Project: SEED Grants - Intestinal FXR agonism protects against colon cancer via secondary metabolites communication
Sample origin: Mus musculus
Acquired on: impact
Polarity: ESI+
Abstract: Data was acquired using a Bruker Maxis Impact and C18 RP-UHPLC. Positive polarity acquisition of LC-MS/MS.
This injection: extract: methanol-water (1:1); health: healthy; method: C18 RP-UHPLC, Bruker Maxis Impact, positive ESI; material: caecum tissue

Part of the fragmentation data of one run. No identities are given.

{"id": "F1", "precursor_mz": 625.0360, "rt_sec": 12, "data": [[623.032, 3103], [622.029, 9999], [558.016, 402], [540.005, 1318], [477.990, 563], [393.969, 412]]}

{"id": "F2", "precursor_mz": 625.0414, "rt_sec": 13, "data": [[623.033, 3530], [622.028, 9999], [558.013, 541], [541.010, 448], [540.005, 1506], [477.987, 661], [455.987, 435], [393.971, 421]]}

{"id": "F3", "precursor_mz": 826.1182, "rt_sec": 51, "data": [[623.032, 1284], [622.028, 9999], [205.097, 870], [188.070, 3037]]}

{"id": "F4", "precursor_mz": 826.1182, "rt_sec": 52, "data": [[623.031, 1412], [622.029, 9999], [205.097, 906], [189.074, 412], [188.070, 3437]]}

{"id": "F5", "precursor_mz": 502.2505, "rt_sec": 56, "data": [[439.186, 784], [421.150, 784], [405.184, 778], [337.147, 764], [309.110, 958], [289.118, 771], [286.149, 798], [283.095, 818], [251.104, 804], [215.138, 9999], [213.117, 1039], [201.085, 4108], [188.070, 1045], [187.104, 1394], [185.089, 1937], [173.089, 3330], [172.049, 771], [171.111, 757], [159.069, 798], [157.096, 3506], [143.082, 1086], [104.053, 818]]}

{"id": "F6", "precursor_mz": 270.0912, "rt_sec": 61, "data": [[227.115, 623], [207.149, 1224], [205.763, 612], [196.109, 752], [193.045, 618], [187.044, 612], [180.136, 641], [175.122, 682], [165.124, 583], [152.104, 711], [152.069, 606], [149.010, 606], [140.029, 652], [137.063, 804], [132.080, 892], [122.045, 682], [121.070, 670], [121.039, 9999], [119.048, 583], [110.028, 746], [100.075, 746], [93.045, 2138]]}

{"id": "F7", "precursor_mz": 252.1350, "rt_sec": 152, "data": [[192.973, 440], [191.157, 477], [176.082, 603], [173.984, 503], [150.146, 578], [141.058, 444], [135.091, 431], [122.042, 1452], [121.039, 9999], [109.075, 410], [97.060, 440], [93.046, 2303], [91.057, 419]]}

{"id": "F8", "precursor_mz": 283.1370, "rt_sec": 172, "data": [[238.059, 1049], [237.134, 9999], [236.086, 861], [219.118, 1388], [213.113, 867], [211.066, 779], [210.194, 823], [209.099, 873], [193.109, 4089], [181.110, 2048], [181.072, 2524], [180.097, 854], [178.098, 954], [176.121, 716], [169.074, 1256], [165.068, 2356], [163.094, 898], [154.058, 1225], [137.074, 1042], [125.043, 936], [110.074, 748], [99.059, 804]]}

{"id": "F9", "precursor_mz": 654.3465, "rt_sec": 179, "data": [[416.223, 2303], [415.219, 9999], [397.208, 643], [318.166, 1046], [302.139, 776], [285.125, 656], [284.124, 4921], [261.143, 865], [256.129, 570], [249.122, 445], [243.132, 1699], [240.134, 1197], [213.134, 460], [212.138, 2761], [197.125, 448], [187.071, 999], [155.081, 2147]]}

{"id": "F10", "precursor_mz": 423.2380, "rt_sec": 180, "data": [[403.183, 514], [402.182, 1700], [401.178, 9999], [384.155, 2241], [335.233, 653], [330.198, 544], [329.191, 1686], [312.165, 532], [286.151, 778], [281.123, 618], [253.119, 544], [241.128, 1241], [236.103, 917], [226.123, 627], [220.110, 748], [215.138, 822], [211.146, 627], [129.102, 500], [128.068, 498], [120.077, 683], [116.068, 718], [112.084, 954]]}

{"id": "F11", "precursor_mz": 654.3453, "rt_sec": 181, "data": [[654.338, 493], [417.217, 485], [416.222, 1730], [415.220, 9999], [318.166, 1088], [308.134, 790], [302.130, 621], [285.123, 553], [284.124, 5048], [261.145, 731], [256.130, 681], [243.133, 2154], [240.133, 1755], [216.095, 782], [213.136, 571], [212.139, 3830], [210.091, 445], [182.079, 475], [155.082, 1377], [141.068, 505], [136.075, 703], [120.081, 671]]}

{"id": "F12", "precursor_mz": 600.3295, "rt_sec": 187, "data": [[526.253, 1258], [480.247, 1091], [446.265, 1907], [397.213, 1550], [369.214, 2425], [338.134, 1231], [300.192, 2397], [284.124, 6137], [258.144, 2597], [240.132, 1267], [229.155, 2903], [227.100, 2484], [213.159, 1749], [199.106, 1654], [197.120, 1349], [187.108, 5478], [187.071, 1262], [185.165, 3340], [160.117, 1279], [159.113, 9999], [136.074, 1152], [86.097, 2095]]}

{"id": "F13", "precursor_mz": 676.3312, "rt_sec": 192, "data": [[676.329, 1846], [559.252, 1333], [489.225, 1128], [488.217, 1909], [460.225, 994], [376.132, 1401], [375.132, 9999], [358.105, 1262], [357.179, 1102], [357.129, 1064], [347.134, 1117], [282.104, 1083], [247.094, 1625], [246.090, 9906], [244.096, 5126], [243.132, 1744], [226.083, 1546], [216.097, 1468], [201.073, 1706], [173.089, 1214], [156.077, 1064], [104.051, 1008]]}

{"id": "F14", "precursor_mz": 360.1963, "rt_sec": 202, "data": [[246.124, 976], [230.156, 1268], [229.153, 9999], [229.099, 969], [219.122, 1283], [214.117, 991], [201.125, 1318], [201.067, 1076], [200.080, 948], [196.110, 912], [188.073, 1832], [187.086, 1133], [185.070, 1390], [183.118, 1396], [160.045, 1361], [152.064, 991], [144.041, 940], [136.073, 1439], [130.066, 1546], [120.079, 984], [112.111, 934], [110.071, 1575]]}

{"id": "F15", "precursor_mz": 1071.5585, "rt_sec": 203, "data": [[1071.558, 4558], [925.502, 727], [924.516, 903], [772.362, 788], [674.301, 527], [673.302, 1290], [545.262, 2319], [544.260, 9999], [529.308, 421], [528.301, 1190], [526.247, 633], [480.243, 444], [399.259, 949], [397.209, 1278], [369.211, 906], [300.192, 1944], [227.101, 739], [187.107, 467]]}

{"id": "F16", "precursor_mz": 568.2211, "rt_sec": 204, "data": [[198.120, 1346], [197.117, 9999], [196.113, 1019], [183.103, 406]]}

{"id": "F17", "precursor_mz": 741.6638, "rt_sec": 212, "data": [[573.272, 1025], [427.214, 1136], [343.135, 1456], [342.131, 3745], [294.116, 2455], [293.111, 9848], [266.122, 1494], [265.117, 6967], [249.159, 1169], [229.156, 1579], [215.137, 1233], [213.161, 1649], [213.088, 3542], [201.122, 1435], [185.163, 8505], [183.105, 1211], [180.098, 1019], [166.086, 1089], [137.077, 1334], [136.075, 9999], [130.085, 1131], [86.099, 1568]]}

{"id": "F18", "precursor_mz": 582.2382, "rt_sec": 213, "data": [[558.016, 400], [212.135, 1907], [211.133, 9999], [210.125, 1583], [197.117, 3198], [196.111, 612], [136.076, 464]]}

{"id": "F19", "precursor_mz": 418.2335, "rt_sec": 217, "data": [[418.232, 1532], [295.160, 3215], [294.157, 8857], [293.146, 2685], [250.168, 1205], [249.159, 6284], [247.140, 1068], [233.093, 671], [222.064, 926], [207.113, 846], [205.097, 3986], [194.100, 1599], [194.081, 854], [193.097, 9999], [183.104, 887], [180.101, 2048], [175.086, 1654], [173.129, 596], [166.085, 1395], [162.090, 583], [159.092, 1110], [132.080, 1192]]}

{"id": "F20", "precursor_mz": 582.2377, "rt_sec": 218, "data": [[212.137, 1583], [211.133, 9999], [210.126, 1074]]}

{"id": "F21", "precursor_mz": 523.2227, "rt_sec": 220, "data": [[299.149, 759], [270.137, 862], [264.140, 2396], [263.139, 9999], [262.131, 745], [234.147, 785], [233.095, 1481], [227.175, 821], [227.103, 884], [200.142, 749], [197.121, 1539], [187.103, 1418], [186.093, 817], [185.090, 2262], [183.101, 1579], [167.084, 1279], [159.090, 1930], [136.073, 1598], [130.048, 978], [129.098, 1804], [120.081, 2837], [110.065, 754]]}

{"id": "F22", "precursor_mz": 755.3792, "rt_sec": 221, "data": [[755.388, 402], [391.206, 1094], [362.206, 996], [245.132, 401], [216.139, 753], [215.138, 9999], [204.086, 1526], [126.055, 2129], [120.079, 1077]]}

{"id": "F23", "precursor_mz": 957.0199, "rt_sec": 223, "data": [[957.021, 1543], [893.376, 1267], [855.977, 948], [845.393, 1163], [771.389, 1179], [746.286, 903], [733.304, 1234], [632.270, 942], [558.254, 1135], [501.261, 926], [501.225, 1262], [487.212, 1130], [301.133, 2319], [295.142, 1069], [290.137, 4550], [286.117, 1096], [244.128, 1471], [229.155, 1278], [225.096, 1306], [212.107, 914], [203.103, 9999], [157.100, 1295]]}

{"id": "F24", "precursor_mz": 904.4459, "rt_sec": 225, "data": [[904.447, 9999], [773.349, 3103], [720.323, 2400], [658.323, 4265], [641.295, 2247], [607.241, 1756], [590.222, 1709], [589.227, 2998], [582.326, 1814], [527.284, 2946], [510.256, 4538], [482.261, 1931], [476.148, 2322], [413.240, 2634], [361.118, 3344], [343.163, 5190], [298.214, 2248], [246.090, 2719], [230.077, 4638], [218.095, 1595], [185.128, 6591], [157.134, 4140]]}

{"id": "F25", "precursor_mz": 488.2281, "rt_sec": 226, "data": [[184.106, 1317], [183.102, 9999], [182.096, 1219]]}

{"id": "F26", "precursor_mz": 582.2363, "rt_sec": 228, "data": [[212.137, 1656], [211.134, 9999], [210.128, 1682], [183.103, 600], [159.090, 751], [120.080, 489]]}

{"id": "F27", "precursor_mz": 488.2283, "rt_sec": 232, "data": [[199.097, 462], [184.105, 1233], [183.102, 9999], [182.096, 1011]]}

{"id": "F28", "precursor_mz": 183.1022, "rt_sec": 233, "data": [[183.102, 6166], [181.088, 9999], [180.079, 2683], [169.089, 794], [168.080, 2420], [167.077, 3713], [166.073, 2729], [165.067, 3320], [159.967, 696], [155.075, 1069], [154.076, 709], [152.059, 676], [141.056, 649], [140.059, 525], [131.146, 722], [130.067, 538], [123.052, 643], [98.962, 590]]}

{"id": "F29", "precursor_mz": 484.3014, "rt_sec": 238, "data": [[484.300, 3991], [466.287, 646], [438.293, 1112], [385.235, 423], [199.101, 496], [193.124, 407], [183.102, 9999], [182.096, 2785], [156.076, 1323], [110.071, 1230]]}

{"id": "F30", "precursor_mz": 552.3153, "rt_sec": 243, "data": [[552.314, 1542], [534.303, 746], [264.064, 483], [263.059, 5273], [198.121, 844], [197.117, 4960], [184.106, 1672], [183.102, 9999], [182.096, 853]]}

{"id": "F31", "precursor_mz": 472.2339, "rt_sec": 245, "data": [[199.179, 497], [184.106, 1186], [183.102, 9999], [182.094, 1179]]}

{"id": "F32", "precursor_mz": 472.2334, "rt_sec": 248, "data": [[184.105, 1703], [183.102, 9999], [182.095, 1323]]}

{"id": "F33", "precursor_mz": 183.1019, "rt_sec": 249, "data": [[183.101, 9999], [181.087, 6430], [180.080, 2012], [170.068, 334], [169.060, 622], [168.077, 1494], [167.075, 2387], [166.075, 6454], [165.069, 2108], [164.060, 460], [157.090, 360], [156.088, 391], [155.080, 326], [154.074, 583], [153.067, 364], [143.073, 292], [142.074, 348], [139.054, 280], [130.077, 328], [129.069, 294], [116.060, 464], [115.056, 369]]}

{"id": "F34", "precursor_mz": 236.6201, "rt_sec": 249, "data": [[199.073, 2108], [184.106, 1576], [183.102, 9999], [182.095, 1344], [181.087, 679], [168.080, 460], [167.081, 844], [166.075, 3200], [165.070, 594]]}

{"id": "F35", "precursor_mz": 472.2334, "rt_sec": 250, "data": [[184.105, 1222], [183.102, 9999], [182.096, 1225]]}

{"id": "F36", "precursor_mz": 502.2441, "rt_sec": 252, "data": [[272.128, 431], [213.113, 547], [198.121, 1241], [197.118, 9999], [196.111, 1140]]}

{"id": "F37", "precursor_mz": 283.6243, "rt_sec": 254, "data": [[212.142, 542], [211.134, 2156], [198.123, 1378], [197.117, 9999], [196.111, 1561], [119.072, 726]]}

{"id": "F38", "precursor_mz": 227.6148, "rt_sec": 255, "data": [[199.071, 1444], [184.108, 2998], [183.103, 9999], [182.098, 1743], [181.087, 753], [172.037, 440], [170.098, 403], [168.080, 451], [167.082, 572], [166.076, 2671], [165.069, 440], [144.078, 420], [144.044, 708], [116.049, 553]]}

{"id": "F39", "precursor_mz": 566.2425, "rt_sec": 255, "data": [[277.074, 2558], [212.136, 1577], [211.133, 9999], [210.127, 1553], [196.109, 621], [195.103, 1883]]}

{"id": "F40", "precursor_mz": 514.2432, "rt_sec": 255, "data": [[212.137, 1337], [211.133, 9999], [210.127, 1050], [197.116, 975]]}

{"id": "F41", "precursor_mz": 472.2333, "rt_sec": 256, "data": [[184.105, 1305], [183.102, 9999], [182.096, 1114]]}

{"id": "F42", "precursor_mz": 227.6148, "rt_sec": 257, "data": [[199.073, 1655], [184.107, 1286], [183.101, 9999], [182.094, 1704], [181.086, 520], [174.054, 407], [172.039, 875], [169.092, 432], [168.085, 707], [167.080, 1210], [166.074, 1361], [154.077, 580], [144.044, 709], [134.059, 401], [129.061, 446], [116.096, 432], [92.051, 420]]}

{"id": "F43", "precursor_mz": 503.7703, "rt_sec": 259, "data": [[308.154, 526], [307.142, 1608], [213.111, 973], [198.121, 1642], [197.117, 9999], [196.113, 832], [183.100, 477], [159.091, 821]]}

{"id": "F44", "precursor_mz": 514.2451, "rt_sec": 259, "data": [[227.128, 743], [212.135, 1476], [212.104, 578], [211.133, 9999], [211.095, 2212], [210.126, 973], [197.117, 1506], [183.102, 674]]}

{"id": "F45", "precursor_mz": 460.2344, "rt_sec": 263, "data": [[270.076, 458], [211.096, 2160], [198.119, 1156], [197.118, 9999], [196.113, 1788], [183.102, 1286]]}

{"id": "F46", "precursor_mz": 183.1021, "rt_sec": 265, "data": [[183.100, 4150], [181.086, 5366], [173.094, 525], [168.075, 867], [167.066, 800], [166.077, 9999], [165.072, 2131], [154.073, 908], [153.078, 518], [141.065, 545], [134.045, 827], [127.062, 787], [117.066, 881], [116.058, 1197], [115.053, 948], [113.962, 545]]}

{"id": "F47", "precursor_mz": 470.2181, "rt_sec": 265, "data": [[184.105, 1157], [183.102, 9999], [182.095, 1363]]}

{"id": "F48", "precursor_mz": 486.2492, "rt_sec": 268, "data": [[198.121, 2082], [197.118, 9999], [196.111, 1664]]}

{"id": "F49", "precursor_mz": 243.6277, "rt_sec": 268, "data": [[198.123, 777], [197.118, 2900], [196.112, 525], [184.105, 1238], [183.102, 9999], [182.095, 2219]]}

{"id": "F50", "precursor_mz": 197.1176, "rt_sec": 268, "data": [[197.118, 9999], [195.102, 1649], [183.099, 1042], [182.094, 8490], [181.087, 2680], [180.081, 533], [168.091, 914], [167.083, 466], [166.075, 1969], [156.088, 536], [155.083, 6269], [154.076, 2303], [153.067, 1239], [144.042, 356], [128.058, 405]]}

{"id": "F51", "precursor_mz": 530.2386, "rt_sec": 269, "data": [[226.115, 1538], [225.113, 9999], [224.106, 1058], [184.087, 856], [183.102, 2854]]}

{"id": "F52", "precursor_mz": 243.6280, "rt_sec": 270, "data": [[233.119, 508], [228.232, 983], [197.117, 4174], [196.111, 1579], [193.041, 475], [190.052, 825], [184.103, 1123], [183.101, 9999], [182.096, 2763], [181.094, 513], [169.085, 853], [165.086, 494], [165.069, 489], [156.080, 517], [154.066, 633], [147.051, 526], [146.061, 671], [144.041, 587], [142.078, 583], [132.079, 475], [93.068, 741], [79.053, 573]]}

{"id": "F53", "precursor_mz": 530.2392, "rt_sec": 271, "data": [[226.116, 1711], [225.112, 9999], [224.106, 1118], [184.086, 748], [183.101, 3239]]}

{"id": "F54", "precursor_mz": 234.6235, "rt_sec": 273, "data": [[200.104, 1143], [198.122, 2622], [197.118, 9213], [196.113, 798], [184.105, 2201], [183.153, 553], [183.102, 9999], [182.095, 3945], [181.085, 657], [172.038, 2475], [171.097, 604], [167.075, 883], [166.074, 690], [164.061, 614], [158.065, 831], [153.067, 732], [146.059, 945], [143.081, 600], [124.069, 562], [100.063, 690], [99.062, 788], [90.038, 1110]]}

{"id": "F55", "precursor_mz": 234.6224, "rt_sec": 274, "data": [[200.107, 482], [198.114, 744], [197.118, 6659], [196.109, 1368], [188.032, 565], [184.109, 1273], [183.102, 9999], [182.093, 2364], [181.082, 864], [172.039, 738], [170.075, 640], [167.078, 415], [166.075, 1248], [155.083, 901], [144.044, 842], [134.059, 747], [116.050, 458], [99.063, 624], [91.047, 562], [79.054, 430]]}

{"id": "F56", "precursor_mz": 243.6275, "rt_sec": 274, "data": [[200.104, 1062], [198.122, 1272], [197.117, 7538], [196.109, 971], [184.105, 1598], [183.102, 9999], [182.095, 2512], [181.085, 644], [172.039, 2013], [170.075, 427], [144.044, 1180], [116.050, 521], [99.062, 820]]}

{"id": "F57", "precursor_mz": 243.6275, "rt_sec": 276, "data": [[200.107, 413], [198.122, 1333], [197.118, 5864], [196.111, 869], [184.105, 1748], [183.101, 9999], [182.093, 2169], [172.039, 1000], [167.074, 452], [166.074, 744], [144.042, 801], [131.070, 409]]}

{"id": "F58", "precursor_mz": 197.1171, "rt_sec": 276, "data": [[197.117, 9999], [195.105, 1924], [182.092, 3447], [181.084, 1312], [169.100, 531], [168.088, 912], [166.072, 1461], [165.072, 543], [157.099, 612], [156.084, 606], [155.081, 4179], [154.073, 2180], [152.064, 537], [151.089, 806], [150.051, 825], [149.945, 531], [136.051, 774], [128.071, 699], [127.052, 518], [117.059, 487], [108.079, 500], [105.059, 518]]}

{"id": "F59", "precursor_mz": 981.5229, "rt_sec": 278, "data": [[981.526, 6035], [910.969, 1444], [910.736, 1450], [910.472, 3283], [901.492, 1492], [770.453, 1882], [571.320, 1318], [451.252, 2066], [358.205, 1476], [301.132, 1944], [284.196, 3527], [251.121, 1460], [244.162, 2824], [211.094, 1387], [183.104, 1666], [171.112, 9999], [169.095, 2372], [143.116, 5107], [141.102, 1839], [129.101, 1412], [120.080, 1434], [110.072, 2108]]}

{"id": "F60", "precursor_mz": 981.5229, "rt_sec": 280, "data": [[981.512, 2695], [910.966, 1499], [901.484, 1537], [770.434, 1446], [689.338, 1348], [522.202, 1687], [500.224, 1409], [472.250, 1310], [386.230, 1183], [301.128, 1423], [284.194, 1570], [244.166, 1904], [239.170, 1654], [212.102, 1319], [211.097, 8012], [171.111, 9999], [169.095, 1150], [143.116, 4958], [136.075, 2092], [129.103, 2044], [120.078, 2323], [110.071, 1305]]}

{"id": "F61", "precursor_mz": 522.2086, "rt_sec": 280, "data": [[522.206, 815], [520.383, 7909], [519.378, 9540], [503.375, 1395], [502.368, 5170], [501.367, 9999], [484.356, 571], [483.354, 710], [338.255, 834], [337.252, 1957], [319.244, 652], [213.164, 625], [211.098, 804], [183.101, 432], [147.113, 3388], [130.086, 1286], [129.101, 2978]]}

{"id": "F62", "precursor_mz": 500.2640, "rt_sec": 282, "data": [[500.264, 2917], [212.136, 1863], [211.133, 9999], [210.127, 948], [198.121, 604], [197.117, 3938], [196.111, 421]]}

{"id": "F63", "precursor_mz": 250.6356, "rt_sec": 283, "data": [[212.141, 440], [211.133, 842], [198.121, 1781], [197.117, 9999], [196.111, 1393]]}
